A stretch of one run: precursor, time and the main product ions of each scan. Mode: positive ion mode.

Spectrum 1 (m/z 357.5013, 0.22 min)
ProductMz  Height
---------------------
265.0601   519
264.0616   264
263.0589   380
248.0565   250
247.0489   999
246.0545   332
245.0516   338
217.0399   221
205.0426   244
204.0421   203
187.0292   294
186.0327   192
185.0282   188
175.0415   359
171.0332   196
161.0304   235
119.0168   178
97.0281    200

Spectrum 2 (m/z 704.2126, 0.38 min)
ProductMz  Height
---------------------
366.1087   63
365.1052   999
363.0998   21
362.0968   331
353.0911   43
325.1138   53
281.0700   23
272.0654   25
163.0600   125
145.0491   54

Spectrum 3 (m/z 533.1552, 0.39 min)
ProductMz  Height
---------------------
381.0761   32
363.0983   70
363.0615   39
362.0976   999
353.0909   324
344.0868   157
332.0901   32
321.0510   160
281.0704   234
279.0399   102
272.0660   409
263.0609   205
261.0300   79
251.0562   53
242.0549   36
200.0440   278
191.0393   367
182.0334   155

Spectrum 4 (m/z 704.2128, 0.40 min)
ProductMz  Height
---------------------
366.1091   66
365.1057   999
363.1008   27
362.0971   333
353.0935   52
325.1126   47
272.0665   21
163.0601   127
145.0498   49

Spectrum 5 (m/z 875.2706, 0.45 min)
ProductMz  Height
---------------------
533.6553   59
533.1560   123
364.0923   38
363.0982   93
362.0969   999
353.0916   58

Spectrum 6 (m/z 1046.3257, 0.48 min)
ProductMz  Height
---------------------
534.6609   24
534.1572   62
533.6547   201
533.1546   433
366.1099   23
365.1060   166
364.0930   26
363.0983   105
362.0965   999
343.1280   53
325.1118   49
163.0587   60

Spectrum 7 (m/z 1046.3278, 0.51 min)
ProductMz  Height
---------------------
704.2123   22
534.1574   73
533.6556   173
533.1536   417
365.1055   166
364.0913   38
363.0985   88
362.0963   999
360.1478   24
343.1208   34
326.1187   21
325.1126   58
163.0612   44

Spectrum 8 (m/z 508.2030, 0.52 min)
ProductMz  Height
---------------------
365.1042   85
279.0402   20
183.0453   27
167.0881   37
166.0864   608
149.0600   70
145.0490   34
131.0492   21
121.0835   66
120.0804   999
103.0518   27

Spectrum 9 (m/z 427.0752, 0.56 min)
ProductMz  Height
---------------------
343.4148   70
297.0474   93
280.0434   234
279.0373   999
261.0246   313
237.0281   241
231.0161   79
219.0163   162
213.0099   97
201.0086   93
195.0166   122
191.0386   81
189.0063   72
185.0188   73
177.0132   92
170.9951   135
143.0013   78
110.9952   75

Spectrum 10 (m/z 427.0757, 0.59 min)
ProductMz  Height
---------------------
321.0482   155
280.0387   238
279.0389   999
272.0634   86
263.0624   137
261.0287   861
243.0246   110
237.0295   184
231.0200   148
219.0181   163
207.0181   92
201.0046   133
189.0091   277
185.0103   153
184.0122   104
182.0353   92
177.0036   89
152.9844   107

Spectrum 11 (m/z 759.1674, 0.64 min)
ProductMz  Height
---------------------
604.1464   105
603.1383   471
543.1301   99
484.0991   143
483.1042   999
437.0556   194
435.0576   417
426.0772   79
419.0468   133
418.0519   92
417.0483   338
393.0692   111
381.0757   91
365.1075   116
322.0568   116
321.0495   886
279.0403   399
261.0284   210

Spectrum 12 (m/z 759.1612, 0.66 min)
ProductMz  Height
---------------------
605.1604   98
604.1552   99
603.1430   446
485.1090   81
484.1057   149
483.1039   999
437.0545   72
436.0725   128
435.0629   270
419.0471   155
418.0458   100
417.0507   325
394.0777   63
366.1253   81
321.0514   425
279.0374   557
262.0361   89
261.0313   303

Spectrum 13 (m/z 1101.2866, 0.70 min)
ProductMz  Height
---------------------
762.1826   90
761.1542   92
760.1710   154
759.1631   419
724.1963   111
724.0287   73
723.1861   233
604.1631   82
603.1444   999
588.0809   72
484.1131   109
483.1039   307
437.0550   126
435.1364   88
435.0577   320
423.0630   77
417.0558   145
365.1110   209

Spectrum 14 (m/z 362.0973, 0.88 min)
ProductMz  Height
---------------------
279.0376   424
272.0618   412
261.0294   615
243.0216   180
237.0341   442
219.0216   234
213.0094   187
203.0520   236
191.0366   999
189.0054   296
184.0146   183
182.0311   462
177.0068   211
170.0354   207
158.9968   288
155.0001   187
146.0301   188
127.0356   237

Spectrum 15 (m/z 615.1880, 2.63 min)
ProductMz  Height
---------------------
494.8243   55
467.3349   68
451.9246   61
436.9634   78
428.6512   60
414.4101   58
410.3113   69
371.0877   66
350.1526   61
339.1091   103
338.1082   149
337.1043   999
331.8847   82
323.0546   141
319.0907   59
318.0717   62
301.0692   154
279.0916   54

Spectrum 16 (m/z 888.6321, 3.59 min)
ProductMz  Height
---------------------
629.7714   53
478.2010   56
371.1875   54
348.1576   52
288.1809   56
287.1790   173
286.1750   999
240.1389   99
231.1006   57
220.1180   68
219.1107   111
211.1446   178
191.1202   191
189.1244   106
183.1504   449
169.1346   55
120.0842   86
86.0974    69

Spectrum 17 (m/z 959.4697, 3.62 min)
ProductMz  Height
---------------------
859.3943   30
859.1482   43
858.8983   51
858.4069   39
830.4091   30
826.1336   39
686.4003   30
673.3213   31
287.1794   200
286.1762   999
284.1609   29
212.1444   53
211.1443   184
189.1219   165
184.1555   46
183.1497   286
169.1342   36
143.1215   29

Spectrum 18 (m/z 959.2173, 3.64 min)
ProductMz  Height
---------------------
859.4020   24
858.9037   42
858.6475   30
858.4127   51
830.3854   26
825.8782   29
385.2491   61
287.1774   102
286.1760   999
212.1445   26
211.1440   194
189.1251   63
189.0885   23
184.1489   24
183.1484   182
171.1104   47
169.1317   23
143.1186   41

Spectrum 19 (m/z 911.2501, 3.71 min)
ProductMz  Height
---------------------
889.5059   58
831.0200   62
830.9739   49
789.4195   57
485.2897   50
385.2485   81
332.1989   117
287.1804   218
286.1750   999
261.1628   291
240.1361   52
234.1671   88
233.1661   205
212.1487   124
211.1439   284
189.1270   55
183.1488   198
120.0832   167

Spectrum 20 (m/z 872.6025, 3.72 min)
ProductMz  Height
---------------------
512.7762   45
428.2173   54
385.2420   59
357.1801   54
350.2169   46
287.1801   113
286.2361   42
286.1760   999
244.0947   186
216.1505   52
212.1472   61
211.1440   239
189.1250   73
185.1281   90
184.1555   78
183.1494   401
157.1313   368
129.1051   53

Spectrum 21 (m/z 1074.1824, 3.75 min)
ProductMz  Height
---------------------
979.4495   42
979.1113   72
945.7942   41
934.4508   34
868.3912   42
812.6954   48
812.3513   47
774.9857   64
702.7876   33
687.3956   35
385.2358   58
287.1797   105
286.1756   999
244.0910   67
215.1337   46
211.1422   144
189.1244   56
183.1488   134

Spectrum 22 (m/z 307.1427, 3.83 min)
ProductMz  Height
---------------------
235.1049   41
232.0843   75
227.0801   125
210.0724   61
209.0698   999
191.1597   49
191.1082   40
191.0589   595
189.9309   53
180.9439   57
179.0265   78
173.0460   164
155.0394   165
145.0163   61
142.9835   47
128.9842   40
117.0717   44
98.9767    53

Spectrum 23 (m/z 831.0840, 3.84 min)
ProductMz  Height
---------------------
820.3386   78
820.0587   76
812.3495   97
765.9948   94
749.8367   77
725.3033   88
517.2300   114
488.2672   75
460.2002   89
446.2057   85
440.1633   111
334.0658   78
287.1756   174
286.1757   999
211.1448   292
189.1268   119
183.1501   160
159.0840   82

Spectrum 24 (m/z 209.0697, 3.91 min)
ProductMz  Height
---------------------
209.0710   999
195.0708   67
192.0254   49
191.0575   454
174.0500   47
173.0506   81
160.0871   50
155.0414   74
149.0113   48
116.0044   65
105.0446   62

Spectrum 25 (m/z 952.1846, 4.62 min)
ProductMz  Height
---------------------
934.5157   198
812.4318   184
552.3137   231
453.2462   369
423.2972   165
354.1767   440
325.1908   213
310.2117   329
282.1837   157
226.1180   382
213.1607   585
211.1525   368
205.1182   272
198.1212   173
197.1253   183
186.1663   162
185.1648   565
183.1479   999

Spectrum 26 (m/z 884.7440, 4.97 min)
ProductMz  Height
---------------------
629.3235   246
453.2463   250
436.2575   240
410.2381   267
365.2126   271
354.1768   269
282.1789   318
268.1633   245
227.1166   303
226.1525   320
226.1200   999
217.1353   290
211.1468   517
198.1243   459
183.1499   547
136.0735   266
115.0883   308
110.0732   421

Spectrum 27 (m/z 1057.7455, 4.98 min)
ProductMz  Height
---------------------
904.5022   157
729.4127   186
624.3638   166
598.3128   300
436.2503   317
415.2581   226
354.1804   283
338.1827   202
327.1658   151
323.1742   243
227.1191   196
226.1561   261
226.1184   999
211.1448   486
198.1228   183
183.1467   444
171.1135   183
115.0855   187

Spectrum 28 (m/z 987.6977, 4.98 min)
ProductMz  Height
---------------------
624.3701   209
598.2973   206
578.3057   164
511.2854   180
436.2602   336
422.2444   163
366.1407   208
354.1764   256
339.2022   164
226.1195   999
211.1448   280
204.0869   206
200.1365   164
198.1226   184
186.0755   230
183.1497   436
138.0576   240
110.0719   296

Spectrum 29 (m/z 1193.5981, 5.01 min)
ProductMz  Height
---------------------
624.3716   242
598.2973   193
473.2389   198
453.2400   254
437.2617   209
436.2552   293
410.2465   256
367.2299   238
340.1669   202
294.1849   199
268.1681   243
227.1247   254
226.1201   999
211.1446   675
198.1250   208
183.1477   525
169.1009   194
120.0826   258

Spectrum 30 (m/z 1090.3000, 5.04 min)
ProductMz  Height
---------------------
566.3298   165
473.2355   217
453.2471   194
436.2548   373
410.2403   149
367.2371   143
354.1781   153
339.2038   162
323.1728   147
268.1653   156
227.1183   172
226.1572   250
226.1185   999
211.1462   448
183.1492   395
169.1345   163
169.0987   193
115.0890   221

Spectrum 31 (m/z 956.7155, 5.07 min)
ProductMz  Height
---------------------
716.3604   267
629.3280   157
624.3723   159
453.2449   186
436.2534   269
354.1744   172
340.1856   167
323.1698   230
268.1656   171
227.1180   202
226.1559   175
226.1188   999
217.1336   158
211.1445   429
198.1260   251
183.1497   574
169.1327   162
169.0953   162

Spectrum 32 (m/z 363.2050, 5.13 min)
ProductMz  Height
---------------------
363.2023   26
255.1108   87
239.1026   23
238.1046   79
237.1008   999
220.0913   30
219.0894   250
201.0804   108
183.0684   95

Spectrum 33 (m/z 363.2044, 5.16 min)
ProductMz  Height
---------------------
363.2026   28
255.1122   115
238.1044   69
237.1007   999
220.0949   25
219.0898   166
201.0795   142
183.0671   80

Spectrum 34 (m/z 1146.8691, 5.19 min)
ProductMz  Height
---------------------
1143.6495  267
1059.6171  343
862.4767   200
598.2947   198
511.2845   293
470.2405   312
436.2545   547
354.1790   337
339.2005   251
323.1725   333
310.2125   184
226.1542   186
226.1190   999
211.1440   494
203.1215   626
197.1294   333
183.1489   521
155.1169   290

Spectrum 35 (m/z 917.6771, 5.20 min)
ProductMz  Height
---------------------
624.3674   332
511.2839   211
453.2416   221
436.2502   263
354.1765   377
327.1650   185
323.1722   386
261.1229   188
242.1504   212
227.1208   269
226.1561   228
226.1186   999
217.1349   227
211.1446   462
198.1226   336
183.1489   515
136.0758   191
115.0875   196

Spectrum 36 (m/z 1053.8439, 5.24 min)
ProductMz  Height
---------------------
729.4144   239
624.3702   259
507.2286   223
470.2476   276
453.2430   231
436.2509   309
426.2326   236
408.2596   236
354.1725   286
323.1686   381
231.1158   338
226.1157   999
211.1464   492
203.1212   570
197.1257   309
183.1480   750
115.0856   299
110.0708   267

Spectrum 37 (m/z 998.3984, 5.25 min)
ProductMz  Height
---------------------
663.4111   243
624.3713   275
598.2985   236
511.2878   252
453.2456   276
436.2594   228
381.2139   268
354.1732   258
327.1616   256
323.1725   279
286.1405   403
268.1268   506
260.1037   210
226.1193   999
211.1437   745
197.1281   356
183.1495   475
169.1325   350

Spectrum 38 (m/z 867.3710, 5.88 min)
ProductMz  Height
---------------------
821.9088   35
810.4900   36
766.9752   32
728.6951   32
712.8380   35
711.4220   34
701.1075   34
695.9884   32
665.9694   48
622.9783   36
604.5214   35
553.2119   33
455.1686   109
454.1727   274
453.1691   999
437.1885   44
295.0823   36
117.9967   51

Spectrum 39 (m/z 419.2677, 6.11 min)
ProductMz  Height
---------------------
419.2702   35
283.1426   129
267.1375   24
266.1350   89
265.1321   999
248.1242   68
247.1216   613
229.1111   195
211.1006   138

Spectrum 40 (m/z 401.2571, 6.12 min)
ProductMz  Height
---------------------
284.1427   22
283.1441   102
266.1354   88
265.1325   999
249.1519   44
248.1261   50
247.1216   526
229.1103   177
211.0993   110

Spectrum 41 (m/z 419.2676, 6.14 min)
ProductMz  Height
---------------------
419.2684   22
401.2575   31
284.1489   25
283.1427   122
266.1349   99
265.1319   999
249.1245   22
248.1239   72
247.1218   670
229.1107   195
212.1013   22
211.0997   147

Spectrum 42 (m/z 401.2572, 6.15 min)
ProductMz  Height
---------------------
291.1656   25
283.1413   133
267.1355   23
266.1339   105
265.1323   999
249.1531   85
249.1243   25
248.1261   44
247.1215   543
247.0861   22
231.1010   21
229.1118   289
212.1062   32
211.1016   122
193.0769   20
110.9743   30

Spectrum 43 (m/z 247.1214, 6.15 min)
ProductMz  Height
---------------------
247.1239   999
230.1155   218
229.1091   511
217.0771   129
213.1261   115
212.1049   123
211.1004   466
211.0655   219
211.0375   119
206.1389   137
199.0810   130
190.9654   119
169.9525   124
167.0253   206
165.0039   269
155.0376   200
133.9896   116
98.9765    176

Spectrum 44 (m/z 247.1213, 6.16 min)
ProductMz  Height
---------------------
247.1199   999
229.1095   253
227.0305   112
213.1363   103
213.1083   95
211.0994   319
195.1152   108
187.1140   100
172.9910   112
165.9772   102
151.0474   123
149.0142   118
141.0190   95
116.9862   115
110.9851   136
105.0049   135
103.0517   104
93.0702    120

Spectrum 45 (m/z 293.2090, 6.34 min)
ProductMz  Height
---------------------
276.1539   131
275.1525   999
257.2119   55
257.1431   113
247.1147   56
239.1317   218
229.1199   50
223.0497   284
207.9956   94
185.0340   103
167.0216   481
151.0294   82
149.0140   522
133.0399   55
132.0055   69
131.0002   427
118.9996   76
112.0274   174

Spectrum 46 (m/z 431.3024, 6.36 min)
ProductMz  Height
---------------------
350.1977   61
349.1914   396
332.1835   52
331.1815   227
294.1914   176
293.1636   169
275.1518   439
257.1428   133
239.1329   107
224.0547   68
223.0489   999
203.1109   295
185.0311   70
183.1757   86
167.0226   423
149.0122   215
131.0006   247
112.0282   397

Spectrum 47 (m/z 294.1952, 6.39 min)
ProductMz  Height
---------------------
276.1589   129
275.1529   999
257.1382   211
256.9965   82
239.1291   160
223.0474   216
219.1709   102
185.0311   104
167.0236   559
149.0101   383
137.0170   73
134.9950   125
131.0004   205
121.0670   73
112.0284   202
109.1018   185
109.0641   105
95.0478    70

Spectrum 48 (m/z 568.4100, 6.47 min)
ProductMz  Height
---------------------
350.1923   25
349.1893   109
331.1788   95
298.2061   68
297.2041   999
294.6950   84
294.1954   228
275.1528   75
223.0491   97
212.1173   44
203.1108   119
167.0233   59
131.0004   25
112.0279   35

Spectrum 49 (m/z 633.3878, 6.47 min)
ProductMz  Height
---------------------
495.3305   49
423.1734   43
377.1826   342
359.1770   533
357.1546   46
349.2745   59
349.1892   42
335.2203   47
332.1838   70
331.1778   357
313.1640   73
294.1695   72
293.1641   239
276.1531   98
275.1530   999
257.1394   131
240.1385   70
239.1323   192

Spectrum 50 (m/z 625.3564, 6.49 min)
ProductMz  Height
---------------------
623.0325   317
622.0297   999
559.0158   29
558.0194   33
541.0131   66
540.0042   149
514.3464   28
513.3445   68
477.9924   53
393.9672   78
349.1877   73
332.1790   42
331.1784   118
313.1700   56
293.1630   81
275.1535   219
257.1417   28
125.9909   29

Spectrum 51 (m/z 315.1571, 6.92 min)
ProductMz  Height
---------------------
311.1736   124
309.1405   102
293.1650   680
291.1254   86
277.1476   60
275.3110   57
275.1522   999
271.0950   113
257.1436   268
254.1118   51
253.0896   66
240.1357   106
239.1315   308
205.0629   62
191.0631   49
179.0553   65
151.0229   52
148.9574   50

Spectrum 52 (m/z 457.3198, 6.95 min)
ProductMz  Height
---------------------
311.1744   66
294.1648   49
293.1638   428
277.1825   52
277.1553   24
276.1560   127
275.1531   999
258.1456   22
257.1430   249
239.1314   112

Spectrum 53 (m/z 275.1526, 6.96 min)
ProductMz  Height
---------------------
275.1531   999
258.1449   38
257.1421   236
240.1322   26
239.1329   240
233.1051   14
231.0930   12
208.0944   11
193.0670   17
165.0029   16
157.1040   18
149.0236   14
137.0274   12
129.0200   11
121.0289   13
110.9771   16
108.9948   11
84.9591    11

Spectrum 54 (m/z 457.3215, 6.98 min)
ProductMz  Height
---------------------
311.1751   49
294.1681   84
293.1642   396
277.1838   55
277.1628   34
276.1572   134
275.1538   999
258.1463   44
257.1435   200
239.1324   127

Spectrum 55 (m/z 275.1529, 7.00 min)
ProductMz  Height
---------------------
275.1524   999
258.1405   35
257.1430   347
247.1256   17
241.1608   21
240.1340   50
239.1344   355
238.8250   15
207.0912   15
205.0772   26
195.0884   15
167.0106   15
165.0148   19
159.0314   16
134.0714   17
115.0087   21
110.9712   20
109.0984   16

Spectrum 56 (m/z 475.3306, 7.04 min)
ProductMz  Height
---------------------
473.3462   26
457.3331   54
311.1723   38
294.1679   54
293.1638   457
277.1613   23
276.1582   115
275.1532   999
258.1443   30
257.1408   177
239.1319   103
193.0809   21

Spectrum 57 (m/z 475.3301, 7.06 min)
ProductMz  Height
---------------------
341.2107   38
315.0493   23
311.1766   94
308.1556   21
295.9604   20
295.1603   27
294.1698   46
293.1655   411
277.1606   41
276.1539   131
275.1530   999
258.1498   38
257.1418   196
239.1330   122
229.1153   20
197.1005   26
194.1077   20
141.0380   20

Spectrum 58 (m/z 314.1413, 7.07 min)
ProductMz  Height
---------------------
311.1768   77
309.1325   69
293.1623   484
291.1235   158
279.2318   98
276.1550   213
275.1543   999
258.1489   86
257.1443   141
243.0724   59
239.1324   234
205.0682   83
189.0078   83
178.9858   106
174.9978   69
173.1286   62
157.0196   61
118.9685   63

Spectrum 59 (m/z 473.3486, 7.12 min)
ProductMz  Height
---------------------
377.2200   353
359.2132   343
322.7257   102
322.2256   246
321.1969   113
304.1903   170
303.1844   855
285.1747   210
267.1617   174
224.0515   67
223.0496   999
217.1260   564
211.2038   80
167.0220   339
149.0126   271
131.0015   190
112.0277   661
109.1025   65

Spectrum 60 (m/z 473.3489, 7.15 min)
ProductMz  Height
---------------------
377.2210   330
359.2083   286
341.1970   70
322.7272   120
322.2293   290
321.2010   99
304.1872   107
303.1827   603
286.1783   77
285.1750   203
267.1640   89
241.0591   53
223.0496   999
217.1268   591
167.0238   300
149.0112   301
131.0027   329
112.0284   465

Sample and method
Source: Homo sapiens
Instrument: maXis
Sample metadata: clinical group: healthy; material: breast milk; extract: methanol-water (4:1); method: positive ESI, C18 RP-UPLC, maXis Impact, 10 uL injection
Accession: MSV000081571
